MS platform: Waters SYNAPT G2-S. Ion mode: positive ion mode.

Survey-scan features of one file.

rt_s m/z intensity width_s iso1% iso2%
383 398.252 1.2e4 21 - -
383 201.054 7.9e3 34 - -
383 237.110 7.6e3 21 - -
383 375.176 7.1e3 29 - -
383 415.192 6.6e3 34 - -
383 272.128 5.7e3 34 - -
383 281.172 5.5e3 26 - -
383 319.157 5.2e3 33 - -
388 336.216 3.8e5 17 - -
388 476.189 5.0e4 17 - -
388 453.171 2.4e4 17 - -
388 367.135 2.1e4 17 - -
388 533.232 1.5e4 16 29 -
388 311.163 1.3e4 29 - -
388 277.141 1.3e4 17 - -
388 267.122 1.1e4 29 - -
388 355.152 1.0e4 24 - -
388 191.106 8.9e3 29 - -
388 293.135 8.9e3 17 - -
388 353.156 7.7e3 22 - -
388 147.080 7.3e3 21 - -
388 333.166 5.1e3 17 - -
391 356.242 3.3e5 12 17 -
391 413.176 7.2e4 17 18 -
391 435.197 6.7e4 17 21 -
391 201.163 2.8e4 17 - -
391 453.207 2.5e4 17 25 -
391 344.242 2.3e4 24 - -
391 549.264 2.2e4 22 - -
391 287.200 2.1e4 17 - -
391 503.222 1.6e4 33 - -
391 237.147 1.5e4 21 - -
391 237.184 1.5e4 17 - -
391 219.174 1.3e4 17 - -
391 529.258 8.8e3 17 - -
391 395.205 7.6e3 22 - -
391 377.194 6.9e3 17 - -
391 285.166 6.7e3 34 - -
391 161.132 5.8e3 38 - -
391 437.176 5.4e3 41 - -
391 180.102 5.3e3 24 - -
396 389.119 1.0e4 26 - -
396 177.091 7.0e3 26 - -
396 387.176 6.3e3 17 - -
396 257.152 5.9e3 17 - -
396 367.209 5.4e3 17 - -
400 451.191 5.1e4 16 25 -
400 439.192 1.5e4 29 25 -
400 269.191 9.7e3 13 - -
400 541.295 8.4e3 24 26 -
400 275.162 7.2e3 24 18 -
400 163.075 7.1e3 17 - -
400 433.181 7.0e3 24 - -
400 203.179 5.4e3 29 - -
405 314.232 3.9e5 12 16 -
405 505.201 4.6e4 21 - -
405 342.172 2.8e4 21 - -
405 255.158 1.6e4 12 - -
405 535.249 1.5e4 16 - -
405 295.151 1.3e4 16 - -
405 437.212 1.0e4 34 22 -
405 543.310 9.7e3 21 25 -
405 384.273 8.4e3 21 - -
405 201.127 8.1e3 16 - -
405 373.197 7.9e3 21 - -
405 299.197 7.7e3 16 - -
405 151.075 6.8e3 29 - -
405 301.215 6.4e3 16 - -
405 189.163 5.7e3 21 - -
405 483.218 5.6e3 29 33 -
405 344.153 5.5e3 29 - -
405 173.132 5.5e3 16 - -
405 353.192 5.2e3 21 - -
408 199.021 9.9e4 17 - -
408 533.269 3.8e4 21 - -
408 391.135 2.3e4 21 - -
408 377.153 1.8e4 24 - -
408 217.031 1.5e4 21 - -
408 314.174 1.1e4 26 - -
408 501.227 9.1e3 26 - -
408 297.128 8.8e3 36 - -
408 203.033 7.4e3 29 - -
408 235.169 7.3e3 26 - -
408 561.337 5.4e3 21 - -
408 363.177 5.4e3 17 - -
408 179.142 5.3e3 29 - -
412 358.257 1.6e5 12 20 -
412 453.171 9.7e4 16 - -
412 237.148 6.9e4 16 - -
412 357.277 2.8e4 21 - -
412 591.310 2.1e4 21 - -
412 343.151 1.0e4 33 - -
412 386.288 1.0e4 21 25 -
412 425.213 1.0e4 21 - -
412 487.228 1.0e4 16 28 -
412 321.168 9.6e3 29 - -
412 519.218 9.3e3 34 - -
412 369.150 8.1e3 29 - -
412 431.166 7.7e3 24 - -
412 195.138 5.9e3 26 - -
417 415.192 4.2e4 13 - -
417 311.146 1.9e4 26 - -
417 393.150 1.5e4 17 - -
417 409.182 6.4e3 21 - -
417 355.207 6.0e3 16 - -
420 209.117 4.6e5 24 - -
420 291.120 6.2e4 13 - -
420 414.298 4.5e4 25 29 -
420 441.207 3.6e4 17 21 -
420 251.127 3.0e4 17 - -
420 651.368 2.4e4 17 - -
420 489.244 2.0e4 12 - -
420 255.210 1.9e4 12 22 -
420 401.192 9.6e3 17 - -
420 511.249 9.0e3 17 - -
420 340.247 8.6e3 17 - -
420 293.135 8.3e3 22 - -
420 329.250 6.6e3 17 - -
420 485.234 6.2e3 49 - -
420 343.189 5.5e3 21 - -
425 431.241 1.6e4 12 - -
425 409.147 6.3e3 12 - -
425 330.263 5.5e3 13 - -
429 384.273 2.3e4 20 22 -
429 325.161 2.3e4 20 - -
429 463.192 1.0e4 17 - -
429 432.309 7.8e3 22 - -
429 631.341 7.5e3 17 - -
429 609.359 6.8e3 17 - -
429 344.189 6.3e3 13 - -
434 513.264 4.1e4 15 - -
434 555.307 1.0e4 15 - -
434 279.231 8.7e3 17 - -
434 443.223 8.2e3 15 - -
434 357.168 8.0e3 29 - -
434 375.179 7.4e3 15 32 -
434 535.248 7.1e3 15 - -
434 355.262 6.7e3 15 - -
437 342.263 1.2e4 17 - -
437 549.228 1.2e4 25 - -
445 288.289 2.3e5 12 16 -
445 357.278 1.6e4 15 - -
445 465.207 7.7e3 12 - -
445 359.182 7.3e3 17 12 -
445 403.171 5.2e3 20 - -
449 401.192 9.7e3 17 25 -
449 293.137 6.6e3 28 - -
449 419.202 5.9e3 17 - -
454 369.168 5.3e3 20 - -
477 316.320 8.3e3 28 - -
485 337.104 2.6e4 12 - -
485 307.187 5.9e3 16 - -
490 359.239 3.1e4 12 18 -
497 332.330 2.1e4 15 23 -
518 365.135 4.3e4 12 - -
521 421.231 7.4e3 12 - -
521 335.218 6.2e3 15 - -
525 335.125 3.9e4 12 - -
525 405.259 1.7e4 23 - -
525 351.098 1.6e4 12 - -
530 301.140 4.5e4 13 - -
530 385.200 1.8e4 33 - -
546 331.224 1.1e4 15 - -
546 313.214 5.6e3 15 - -
561 473.343 3.5e4 20 - -
561 429.317 3.2e4 24 - -
561 297.239 2.1e4 17 17 -
561 385.291 1.7e4 17 - -
561 341.265 1.6e4 17 19 -
566 427.244 7.1e3 17 - -
574 311.255 5.9e4 15 15 -
574 355.281 1.7e4 20 20 -
578 337.234 2.2e4 12 19 -
582 282.279 6.9e3 15 - -
590 325.271 1.6e4 17 20 -
590 170.096 7.4e3 246 19 -
598 413.322 2.1e4 17 - -
598 550.626 1.9e4 12 - -
598 457.348 1.8e4 17 - -
598 369.296 1.7e4 17 20 -
598 501.374 1.1e4 20 - -
610 173.078 7.3e3 250 - -
614 229.141 5.3e3 245 20 -
643 393.296 2.2e4 13 - -
643 413.264 5.5e3 25 32 -
743 610.181 1.2e4 15 54 46
758 124.087 1.1e4 241 - -
774 217.104 6.8e3 245 - -
794 158.964 6.9e3 28 - -
794 258.899 5.5e3 25 - -
799 230.140 5.8e3 20 - -
803 139.988 1.1e5 12 - -
806 125.986 7.4e3 20 5 -
811 131.930 7.4e3 13 - -
822 113.964 2.4e4 44 4 -
831 137.987 1.8e4 47 7 -
